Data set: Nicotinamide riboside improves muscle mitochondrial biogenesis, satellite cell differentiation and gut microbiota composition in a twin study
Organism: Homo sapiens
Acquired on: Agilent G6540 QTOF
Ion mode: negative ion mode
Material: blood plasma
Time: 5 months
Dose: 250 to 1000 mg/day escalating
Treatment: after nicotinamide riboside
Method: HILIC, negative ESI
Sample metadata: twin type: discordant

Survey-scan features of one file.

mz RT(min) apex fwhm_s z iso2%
386.993 8.42 8.0e2 36 - -
548.994 8.42 7.9e2 6 - -
418.993 8.43 8.0e2 23 - -
376.990 8.44 1.1e3 21 - -
308.998 8.44 9.2e2 16 - -
390.994 8.45 8.1e2 6 - -
342.987 8.45 7.7e2 6 - -
440.996 8.46 9.5e2 19 - -
408.995 8.47 9.9e2 10 - -
797.000 8.47 7.8e2 10 - -
516.993 8.48 8.9e2 14 - -
458.986 8.48 7.7e2 12 - -
354.990 8.49 8.0e2 9 - -
322.994 8.49 7.6e2 13 - -
366.996 8.49 7.6e2 9 - -
324.993 8.50 9.1e2 21 - -
416.999 8.50 7.8e2 7 - -
356.998 8.51 8.3e2 7 - -
500.999 8.51 7.6e2 24 - -
432.995 8.52 9.6e2 4 - -
374.990 8.55 1.0e3 46 - -
468.995 8.55 7.9e2 29 - -
438.993 8.57 9.6e2 9 - -
584.999 8.57 8.1e2 6 - -
294.983 8.58 8.4e2 23 - -
388.993 8.58 8.3e2 13 - -
696.993 8.58 8.2e2 4 - -
378.995 8.58 7.9e2 11 - -
458.994 8.59 7.9e2 12 - -
350.991 8.61 8.4e2 20 - -
480.993 8.61 7.8e2 28 - -
713.005 8.61 7.7e2 21 - -
406.994 8.63 8.6e2 10 - -
522.999 8.65 9.6e2 39 - -
540.992 8.65 8.4e2 28 - -
719.002 8.66 1.1e3 4 - -
314.993 8.66 8.3e2 7 - -
538.994 8.68 7.7e2 54 - -
356.992 8.69 1.1e3 10 - -
256.986 8.69 9.2e2 22 - -
634.994 8.69 8.4e2 17 - -
296.998 8.71 8.6e2 22 - -
592.999 8.72 8.9e2 12 - -
326.990 8.73 1.2e3 22 - -
218.988 8.73 9.1e2 33 - -
244.986 8.73 8.4e2 7 - -
456.995 8.74 9.8e2 41 - -
440.997 8.74 9.6e2 27 - -
256.989 8.76 8.9e2 16 - -
338.999 8.76 8.1e2 7 - -
466.992 8.76 8.0e2 2 - -
534.995 8.76 7.7e2 11 - -
276.993 8.77 1.1e3 9 - -
384.995 8.77 8.0e2 17 - -
564.992 8.77 7.6e2 7 - -
259.001 8.78 7.8e2 17 - -
406.994 8.79 8.1e2 7 - -
514.999 8.79 8.0e2 21 - -
358.995 8.80 1.1e3 19 - -
452.995 8.80 8.4e2 13 - -
487.001 8.81 9.9e2 11 - -
390.995 8.82 9.2e2 5 - -
408.994 8.83 1.0e3 15 - -
244.990 8.83 9.6e2 7 - -
655.000 8.83 7.9e2 21 - -
294.984 8.84 1.2e3 4 - -
320.998 8.84 7.7e2 12 - -
356.998 8.86 1.2e3 17 - -
324.995 8.86 9.2e2 9 - -
504.998 8.86 8.7e2 23 - -
418.992 8.86 8.3e2 22 - -
554.991 8.87 9.6e2 4 - -
344.983 8.87 8.8e2 4 - -
791.009 8.87 8.3e2 15 - -
388.991 8.87 7.9e2 7 - -
92.007 8.88 7.6e2 8 - -
338.992 8.89 9.5e2 12 - -
544.995 8.90 8.8e2 15 - -
516.993 8.90 8.5e2 4 - -
424.987 8.91 9.1e2 8 - -
368.990 8.91 9.0e2 16 - -
594.996 8.91 7.9e2 22 - -
534.994 8.91 7.8e2 5 - -
324.990 8.92 8.1e2 10 - -
180.989 8.92 7.6e2 13 - -
598.994 8.94 1.0e3 8 - -
406.996 8.95 8.8e2 6 - -
356.994 8.96 1.1e3 9 - -
616.997 8.96 8.4e2 20 - -
532.997 8.96 8.2e2 7 - -
565.000 8.96 8.2e2 18 - -
306.999 8.97 8.5e2 20 - -
418.997 8.99 8.7e2 6 - -
400.988 8.99 7.6e2 6 - -
326.991 9.00 9.9e2 37 - -
294.986 9.00 9.0e2 20 - -
346.995 9.00 8.5e2 13 - -
483.002 9.00 7.7e2 13 - -
458.989 9.01 1.0e3 4 - -
350.989 9.01 9.1e2 4 - -
390.999 9.01 8.4e2 19 - -
318.995 9.01 7.9e2 3 - -
376.988 9.02 1.0e3 7 - -
526.996 9.02 7.9e2 7 - -
386.994 9.04 7.7e2 4 - -
644.997 9.04 7.6e2 26 - -
244.990 9.05 8.6e2 6 - -
272.995 9.05 8.3e2 7 - -
600.995 9.05 7.7e2 14 - -
392.983 9.05 7.7e2 7 - -
226.994 9.06 8.5e2 8 - -
318.987 9.06 8.1e2 4 - -
631.003 9.06 7.6e2 18 - -
374.993 9.07 9.3e2 11 - -
420.998 9.07 8.0e2 10 - -
466.997 9.07 7.9e2 6 - -
401.000 9.07 7.6e2 5 - -
540.997 9.08 9.2e2 9 - -
555.001 9.08 8.8e2 5 - -
439.000 9.08 8.2e2 24 - -
450.992 9.09 8.7e2 12 - -
338.997 9.10 9.7e2 11 - -
434.998 9.11 8.4e2 15 - -
604.997 9.11 7.7e2 18 - -
350.993 9.12 9.6e2 21 - -
314.988 9.12 8.9e2 12 - -
372.992 9.13 8.4e2 9 - -
300.991 9.15 9.4e2 17 - -
296.998 9.15 8.8e2 9 - -
534.993 9.16 8.4e2 13 - -
452.996 9.16 7.8e2 17 - -
366.995 9.16 7.7e2 15 - -
420.992 9.17 9.1e2 18 - -
338.990 9.17 8.8e2 4 - -
638.994 9.18 8.9e2 23 - -
408.992 9.18 7.9e2 8 - -
384.992 9.20 8.0e2 19 - -
490.996 9.21 8.7e2 24 - -
532.997 9.22 8.3e2 15 - -
342.989 9.23 9.5e2 13 - -
244.987 9.23 8.5e2 13 - -
450.992 9.24 8.1e2 7 - -
630.998 9.24 7.8e2 23 - -
268.987 9.25 1.0e3 42 - -
368.991 9.25 8.1e2 21 - -
502.996 9.25 7.6e2 45 - -
432.992 9.26 8.9e2 6 - -
304.988 9.27 9.5e2 10 - -
472.996 9.28 9.4e2 67 - -
526.994 9.28 8.6e2 27 - -
376.989 9.28 8.2e2 4 - -
324.993 9.29 1.0e3 15 - -
338.990 9.29 7.7e2 7 - -
300.994 9.29 7.7e2 9 - -
440.996 9.31 9.7e2 9 - -
388.996 9.31 8.9e2 4 - -
344.995 9.31 8.3e2 9 - -
468.995 9.32 8.5e2 35 - -
597.002 9.32 8.2e2 20 - -
500.999 9.35 8.8e2 23 - -
373.000 9.36 9.3e2 6 - -
438.998 9.36 8.2e2 30 - -
486.992 9.36 7.9e2 13 - -
374.991 9.37 1.1e3 25 - -
256.988 9.37 8.1e2 13 - -
603.003 9.37 7.8e2 20 - -
495.000 9.38 8.3e2 14 - -
384.996 9.39 8.5e2 5 - -
522.998 9.39 7.9e2 37 - -
418.996 9.40 9.4e2 13 - -
308.999 9.41 1.0e3 27 - -
352.996 9.41 8.6e2 8 - -
498.998 9.41 7.6e2 10 - -
391.003 9.42 8.2e2 6 - -
396.993 9.42 7.7e2 16 - -
469.000 9.42 7.7e2 5 - -
362.991 9.42 7.6e2 17 - -
550.998 9.43 8.2e2 26 - -
338.995 9.44 1.1e3 6 - -
516.991 9.44 8.3e2 7 - -
358.996 9.45 1.2e3 37 - -
356.997 9.45 9.9e2 12 - -
244.986 9.45 9.6e2 15 - -
318.987 9.45 9.5e2 12 - -
470.991 9.45 8.2e2 13 - -
647.002 9.45 8.0e2 12 - -
326.989 9.46 9.2e2 7 - -
314.991 9.46 8.6e2 26 - -
423.000 9.46 8.5e2 3 - -
458.989 9.47 8.5e2 12 - -
466.996 9.48 8.5e2 25 - -
300.993 9.48 8.3e2 7 - -
308.996 9.48 8.2e2 7 - -
534.993 9.48 7.6e2 5 - -
440.996 9.50 9.0e2 13 - -
862.999 9.50 7.6e2 10 - -
316.991 9.51 8.9e2 11 - -
376.988 9.52 9.1e2 12 - -
583.002 9.52 8.3e2 10 - -
294.986 9.53 9.3e2 20 - -
